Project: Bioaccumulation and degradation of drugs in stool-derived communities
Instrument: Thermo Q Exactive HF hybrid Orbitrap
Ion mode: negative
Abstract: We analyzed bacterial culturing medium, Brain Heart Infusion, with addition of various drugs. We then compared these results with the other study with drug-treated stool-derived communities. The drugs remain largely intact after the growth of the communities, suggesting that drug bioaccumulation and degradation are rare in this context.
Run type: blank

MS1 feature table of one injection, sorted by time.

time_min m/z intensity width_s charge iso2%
0.87 121.040 3.2e4 5 - -
0.87 269.042 3.0e4 3 - -
0.88 204.017 2.7e5 5 - -
0.88 179.014 1.6e5 5 - -
0.88 178.018 1.5e5 5 - -
0.88 132.015 1.1e5 4 - -
0.88 88.008 9.1e4 8 - -
0.88 213.039 8.0e4 19 - -
0.88 158.012 6.3e4 3 - -
0.88 131.013 5.8e4 5 - -
0.88 173.086 4.5e4 7 - -
0.88 150.026 4.5e4 4 - -
0.88 311.015 4.4e4 55 - -
0.88 124.954 4.3e4 5 - -
0.88 171.102 3.3e4 2 - -
0.88 110.024 2.9e4 6 - -
0.89 203.021 7.0e4 5 - -
0.89 262.950 6.2e4 3 - -
0.89 241.033 6.1e4 4 - -
0.89 148.918 4.4e4 33 - -
0.89 103.024 3.7e4 3 - -
0.89 165.983 3.4e4 5 - -
0.89 160.935 2.3e5 15 - -
0.89 272.971 1.2e5 5 - -
0.89 150.023 6.5e4 6 - -
0.89 106.016 6.1e4 7 - -
0.89 164.983 5.6e4 5 - -
0.89 262.942 4.3e4 5 - -
0.89 384.845 3.8e4 13 - -
0.89 195.026 3.8e4 3 - -
0.89 218.988 3.5e4 7 - -
0.89 388.842 3.4e4 5 - -
0.89 250.995 3.1e4 4 - -
0.90 138.987 2.0e5 12 - -
0.90 238.912 1.2e5 7 - -
0.90 134.014 1.2e5 9 - -
0.90 349.867 7.9e4 17 - -
0.90 234.947 5.6e4 10 - -
0.90 96.008 4.9e4 68 - -
0.90 228.883 4.6e4 8 - -
0.90 128.008 4.2e4 4 - -
0.90 207.069 3.4e4 4 - -
0.90 112.003 3.3e4 5 - -
0.90 169.087 2.9e4 4 - -
0.90 247.020 2.8e4 1 - -
0.90 159.939 6.4e4 12 - -
0.90 252.981 6.3e4 17 - -
0.90 183.129 4.7e4 5 - -
0.90 212.985 4.6e4 5 - -
0.90 139.986 3.6e4 7 - -
0.90 298.879 3.6e4 8 - -
0.90 379.022 2.7e4 5 - -
0.90 326.830 2.7e4 4 - -
0.90 151.039 2.7e4 4 - -
0.91 288.965 4.6e4 11 - -
0.91 313.012 4.1e4 6 - -
0.91 77.004 3.9e4 20 - -
0.91 375.028 3.3e4 2 - -
0.91 166.979 5.4e4 9 - -
0.91 206.988 3.6e4 3 - -
0.91 327.161 3.4e4 3 - -
0.91 325.030 3.1e4 4 - -
0.92 173.926 2.4e5 45 - -
0.92 114.019 9.7e4 118 - -
0.92 137.991 6.7e4 10 - -
0.92 309.020 4.1e4 3 - -
0.92 146.970 3.8e4 23 - -
0.92 243.007 3.6e4 24 - -
0.93 140.983 7.4e4 17 - -
0.94 145.014 5.3e4 5 - -
0.94 335.015 5.0e4 48 - -
0.94 183.007 3.4e4 4 - -
0.94 399.046 3.3e4 4 - -
0.94 330.807 3.2e4 4 - -
0.94 166.050 4.9e4 9 - -
0.94 161.935 3.4e4 6 - -
0.94 353.006 3.3e4 5 - -
0.94 126.019 3.1e4 2 - -
0.94 303.109 3.0e4 2 - -
0.95 200.950 5.0e4 22 - -
0.95 357.038 3.5e4 3 - -
0.95 306.142 2.5e4 3 - -
0.95 203.014 2.5e4 2 - -
0.95 137.024 1.2e5 25 - -
0.95 185.082 3.6e4 7 - -
0.95 336.993 3.5e4 4 - -
0.95 175.061 3.1e4 3 - -
0.95 315.009 3.0e4 4 - -
0.96 408.823 4.3e4 25 - -
0.96 185.003 3.7e4 6 - -
0.96 259.083 3.3e4 2 - -
0.96 186.933 2.6e4 3 - -
0.96 68.996 2.3e4 2 - -
0.96 273.098 3.2e4 5 - -
0.96 294.831 3.0e4 3 - -
0.97 90.988 6.7e4 6 - -
0.97 215.056 4.9e4 13 - -
0.97 190.978 4.7e4 7 - -
0.97 437.024 3.6e4 10 - -
0.97 158.846 3.6e4 22 - -
0.97 183.038 3.2e4 3 - -
0.97 435.028 3.2e4 3 - -
0.97 201.124 3.1e4 8 - -
0.98 285.037 3.8e4 5 - -
0.98 115.020 3.7e4 6 - -
0.98 91.029 3.4e4 14 - -
0.98 192.933 3.0e4 5 - -
0.98 329.043 2.8e4 6 - -
0.98 91.019 7.3e4 4 - -
0.98 109.010 4.5e4 12 - -
0.98 377.044 2.7e4 3 - -
0.99 185.006 6.3e4 7 - -
0.99 297.037 4.4e4 12 - -
0.99 347.016 3.3e4 6 - -
0.99 200.093 3.2e4 2 - -
0.99 345.038 3.5e4 11 - -
0.99 261.018 3.2e4 3 - -
0.99 161.002 3.1e4 6 - -
0.99 86.024 2.7e4 2 - -
1.00 99.008 1.1e5 7 - -
1.00 284.932 4.8e4 5 - -
1.00 267.026 3.8e4 20 - -
1.00 265.850 3.6e4 20 - -
1.00 206.988 3.4e4 10 - -
1.00 447.135 3.1e4 4 - -
1.00 199.942 3.0e4 3 - -
1.00 451.039 2.9e4 8 - -
1.00 233.935 2.6e4 2 - -
1.00 99.044 1.8e5 10 - -
1.00 206.915 1.2e5 4 - -
1.00 92.025 4.1e4 14 - -
1.00 252.994 4.1e4 11 - -
1.00 172.954 3.8e4 4 - -
1.00 105.018 3.5e4 9 - -
1.00 377.024 3.4e4 7 - -
1.00 349.030 3.2e4 10 - -
1.00 82.040 3.2e4 8 - -
1.00 208.912 3.2e4 4 - -
1.00 411.046 3.0e4 4 - -
1.00 425.025 2.9e4 2 - -
1.00 141.030 2.6e4 2 - -
1.01 164.996 3.5e4 2 - -
1.01 238.995 3.5e4 6 - -
1.01 117.918 2.3e4 4 - -
1.01 216.944 2.4e5 5 - -
1.01 257.947 3.8e4 4 - -
1.01 388.841 3.7e4 4 - -
1.01 201.997 3.3e4 3 - -
1.01 112.003 3.2e4 3 - -
1.01 225.016 3.1e4 3 - -
1.01 389.006 3.1e4 8 - -
1.01 248.999 3.0e4 4 - -
1.01 334.997 2.6e4 2 - -
1.02 188.949 5.6e4 11 - -
1.02 123.008 3.4e4 24 - -
1.02 177.040 3.1e4 4 - -
1.02 143.864 3.1e4 4 - -
1.02 433.013 2.5e4 4 - -
1.02 247.082 4.0e4 7 - -
1.02 242.990 3.8e4 10 - -
1.02 174.978 3.1e4 3 - -
1.02 139.001 3.1e4 22 - -
1.02 150.001 3.0e4 6 - -
1.03 233.971 5.7e4 67 - -
1.03 293.025 3.6e4 7 - -
1.03 168.991 2.6e4 3 - -
1.04 263.014 4.4e4 54 - -
1.04 190.881 4.2e4 6 - -
1.04 417.037 3.8e4 10 - -
1.04 449.043 2.6e4 5 - -
1.04 169.050 8.5e4 9 - -
1.04 285.909 8.4e4 69 - -
1.04 211.022 5.0e4 5 - -
1.04 387.842 2.6e4 1 - -
1.04 141.066 2.5e4 3 - -
1.04 227.056 5.1e4 7 - -
1.04 269.022 4.1e4 2 - -
1.04 320.999 3.7e4 3 - -
1.04 162.016 3.5e4 4 - -
1.04 164.035 2.7e4 2 - -
1.04 387.011 2.7e4 3 - -
1.04 98.906 2.5e4 4 - -
1.04 419.016 2.5e4 2 - -
1.05 285.037 3.5e4 6 - -
1.05 200.034 3.3e4 3 - -
1.06 182.006 4.5e4 3 - -
1.06 295.021 3.9e4 39 - -
1.06 162.998 3.9e4 3 - -
1.06 203.013 3.9e4 7 - -
1.06 361.012 3.9e4 10 - -
1.06 401.025 3.3e4 17 - -
1.06 431.016 3.3e4 2 - -
1.06 275.880 3.2e4 4 - -
1.06 393.019 3.0e4 6 - -
1.06 184.993 2.4e4 3 - -
1.07 108.045 3.8e4 23 - -
1.07 245.067 3.7e4 11 - -
1.07 174.926 3.2e4 12 - -
1.07 134.894 3.1e4 4 - -
1.07 357.019 2.8e4 2 - -
1.07 140.996 2.7e4 4 - -
1.07 233.024 2.7e4 2 - -
1.07 218.024 2.5e4 3 - -
1.07 159.029 4.0e4 3 - -
1.07 145.930 3.3e4 14 - -
1.07 409.051 2.3e4 3 - -
1.08 262.002 6.2e4 39 - -
1.08 275.906 4.2e4 7 - -
1.08 142.928 2.8e4 6 - -
1.08 242.907 2.6e4 4 - -
1.08 303.008 5.4e4 48 - -
1.08 126.019 3.2e4 7 - -
1.08 273.098 3.0e4 3 - -
1.08 255.007 2.9e4 6 - -
1.08 387.843 2.8e4 3 - -
1.08 183.077 2.4e4 1 - -
1.08 128.009 6.0e4 2 - -
1.08 223.908 4.5e4 36 - -
1.08 148.021 3.5e4 10 - -
1.08 326.188 3.4e4 6 - -
1.08 94.029 2.5e4 2 - -
1.09 409.031 2.6e4 3 - -
1.10 289.029 3.2e4 12 - -
1.10 112.040 2.8e4 3 - -
1.10 247.020 2.7e4 6 - -
1.10 305.005 4.6e4 29 - -
1.10 124.954 4.4e4 16 - -
1.10 388.842 4.0e4 6 - -
1.10 296.999 3.9e4 22 - -
1.10 383.034 3.6e4 8 - -
1.10 189.076 3.2e4 9 - -
1.10 463.023 3.1e4 4 - -
1.10 212.916 3.0e4 3 - -
1.10 143.864 2.9e4 7 - -
1.10 433.012 2.9e4 11 - -
1.10 200.034 2.7e4 3 - -
1.10 118.925 2.6e4 7 - -
1.11 369.000 3.2e4 6 - -
1.11 415.058 2.9e4 2 - -
1.11 144.926 2.1e4 3 - -
1.12 319.021 4.9e4 49 - -
1.12 183.007 3.9e4 14 - -
1.12 399.027 3.7e4 16 - -
1.12 345.018 3.2e4 2 - -
1.12 431.053 3.1e4 6 - -
1.12 465.019 2.6e4 1 - -
1.12 327.027 3.2e4 2 - -
1.12 327.859 3.0e4 6 - -
1.12 162.017 2.9e4 3 - -
1.12 163.021 2.5e4 3 - -
1.12 341.025 2.4e4 3 - -
1.12 61.996 2.9e4 9 - -
1.12 277.031 2.4e4 2 - -
1.13 113.007 1.9e5 10 - -
1.13 229.010 5.4e4 44 - -
1.13 191.928 3.6e4 7 - -
1.13 201.124 3.4e4 3 - -
1.13 339.027 3.0e4 3 - -
1.13 449.043 3.0e4 4 - -
1.13 112.003 2.9e4 3 - -
1.13 349.049 2.7e4 2 - -
1.13 224.909 2.6e4 2 - -
1.13 218.988 4.3e4 35 - -
1.13 215.092 3.6e4 8 - -
1.13 196.022 3.6e4 12 - -
1.13 331.003 3.3e4 2 - -
1.13 212.998 3.1e4 2 - -
1.13 161.002 2.6e4 7 - -
1.14 122.975 3.6e4 3 - -
1.14 292.204 2.8e4 10 - -
1.14 164.996 2.7e4 4 - -
1.14 112.040 2.7e4 4 - -
1.14 112.989 6.5e4 14 - -
1.14 336.993 3.5e4 11 - -
1.14 252.994 3.4e4 7 - -
1.15 171.030 1.3e5 11 - -
1.15 127.003 9.2e4 10 - -
1.15 91.019 8.5e4 15 - -
1.15 185.003 4.6e4 21 - -
1.15 347.016 4.5e4 5 - -
1.15 164.035 4.4e4 5 - -
1.15 178.993 3.0e4 3 - -
1.15 297.017 2.9e4 4 - -
1.15 233.024 2.7e4 2 - -
1.15 201.018 2.6e4 4 - -
1.15 298.943 2.6e4 2 - -
1.15 207.051 2.5e4 2 - -
1.15 189.076 3.4e4 3 - -
1.15 203.092 3.3e4 2 - -
1.15 433.049 3.2e4 26 - -
1.15 225.016 2.9e4 4 - -
1.16 276.018 1.0e5 46 - -
1.16 393.019 3.3e4 2 - -
1.17 114.933 5.2e4 44 - -
1.17 379.022 4.0e4 13 - -
1.17 325.031 3.6e4 3 - -
1.17 118.040 3.3e4 5 - -
1.17 361.031 3.0e4 3 - -
1.17 326.188 3.0e4 3 - -
1.17 465.055 2.7e4 3 - -
1.17 185.865 2.6e4 4 - -
1.17 259.816 7.6e4 38 - -
1.17 419.016 4.0e4 3 - -
1.17 431.016 3.8e4 6 - -
1.17 215.051 3.5e4 34 - -
1.17 110.024 3.5e4 31 - -
1.17 334.997 3.5e4 8 - -
1.17 105.018 3.2e4 12 - -
1.17 212.916 2.7e4 4 - -
1.17 327.027 2.5e4 3 - -
1.17 234.158 2.5e4 4 - -
1.18 192.899 1.2e5 9 - -
1.18 193.009 6.4e4 26 - -
1.18 243.932 5.0e4 9 - -
1.18 190.932 4.6e4 6 - -
1.18 379.040 4.1e4 6 - -
1.18 164.016 3.7e4 8 - -
1.18 109.010 3.5e4 4 - -
1.18 192.992 3.5e4 5 - -
1.18 247.082 3.5e4 5 - -
1.18 359.016 3.2e4 7 - -
1.18 197.808 1.1e5 38 - -
1.18 233.004 5.6e4 49 - -
1.18 192.023 3.7e4 9 - -
1.18 365.008 3.1e4 6 - -
1.18 170.991 2.3e4 4 - -
1.19 202.928 1.8e5 9 - -
1.19 121.010 3.6e4 6 - -
1.19 401.006 3.3e4 6 - -
1.19 330.807 3.3e4 4 - -
1.19 381.036 3.2e4 5 - -
1.19 425.026 2.8e4 3 - -
1.19 320.999 2.8e4 6 - -
1.19 100.952 2.7e4 3 - -
1.19 357.018 2.7e4 2 - -
1.19 128.009 7.1e4 2 - -
1.19 221.903 5.3e4 9 - -
1.19 227.868 3.5e4 7 - -
1.19 147.010 3.5e4 5 - -
1.19 219.918 3.4e4 5 - -
1.19 264.947 2.6e4 3 - -
1.20 185.926 8.7e4 9 - -
1.20 270.916 4.4e4 9 - -
1.20 249.019 4.3e4 22 - -
1.20 203.013 3.5e4 8 - -
1.20 465.038 2.2e4 3 - -
1.20 242.907 2.9e4 4 - -
1.20 275.880 2.8e4 2 - -
1.21 158.938 3.8e4 9 - -
1.21 479.034 3.1e4 2 - -
1.21 115.897 2.4e4 3 - -
1.21 175.061 1.8e5 9 - -
1.21 238.978 2.9e4 4 - -
1.21 255.008 2.8e4 2 - -
1.22 190.977 4.4e4 4 - -
1.22 130.957 2.7e4 2 - -
1.22 128.009 1.1e5 3 - -
1.22 134.894 3.2e4 9 - -
1.22 180.027 2.9e4 3 - -
1.22 289.885 2.8e4 5 - -
1.22 174.964 2.6e4 7 - -
1.22 185.865 2.6e4 2 - -
1.23 178.993 3.2e4 3 - -
1.23 148.021 2.6e4 4 - -
1.23 242.990 3.0e4 3 - -
1.23 142.981 2.6e4 3 - -
1.23 134.014 2.5e4 2 - -
1.24 194.896 4.8e4 8 - -
1.24 353.005 4.4e4 12 - -
1.24 201.124 4.0e4 4 - -
1.24 238.995 3.7e4 12 - -
1.24 369.000 3.6e4 4 - -
1.24 250.995 3.6e4 4 - -
1.24 431.052 3.2e4 2 - -
1.24 349.030 3.2e4 6 - -
1.24 377.044 2.9e4 4 - -
1.24 278.188 2.7e4 3 - -
1.24 203.092 2.4e4 4 - -
1.24 294.831 2.4e4 4 - -
1.24 469.030 2.4e4 3 - -
1.24 279.008 5.1e4 45 - -
1.24 117.918 3.6e4 26 - -
1.24 215.877 3.5e4 5 - -
1.24 297.018 3.0e4 4 - -
1.24 189.040 3.0e4 2 - -
1.24 224.909 2.4e4 1 - -
1.25 401.042 3.8e4 15 - -
1.25 145.008 4.0e4 27 - -
1.25 299.032 3.3e4 5 - -
1.26 113.007 1.6e5 3 - -
1.26 275.906 3.7e4 13 - -
1.26 215.056 3.6e4 14 - -
1.26 333.001 2.4e4 2 - -
1.26 99.925 1.4e5 43 - -
1.26 581.527 4.1e4 36 - -
1.26 609.558 3.4e4 13 - -
1.26 141.066 3.0e4 3 - -
1.26 215.092 3.0e4 2 - -
1.26 183.007 2.9e4 2 - -
1.26 233.024 2.8e4 2 - -
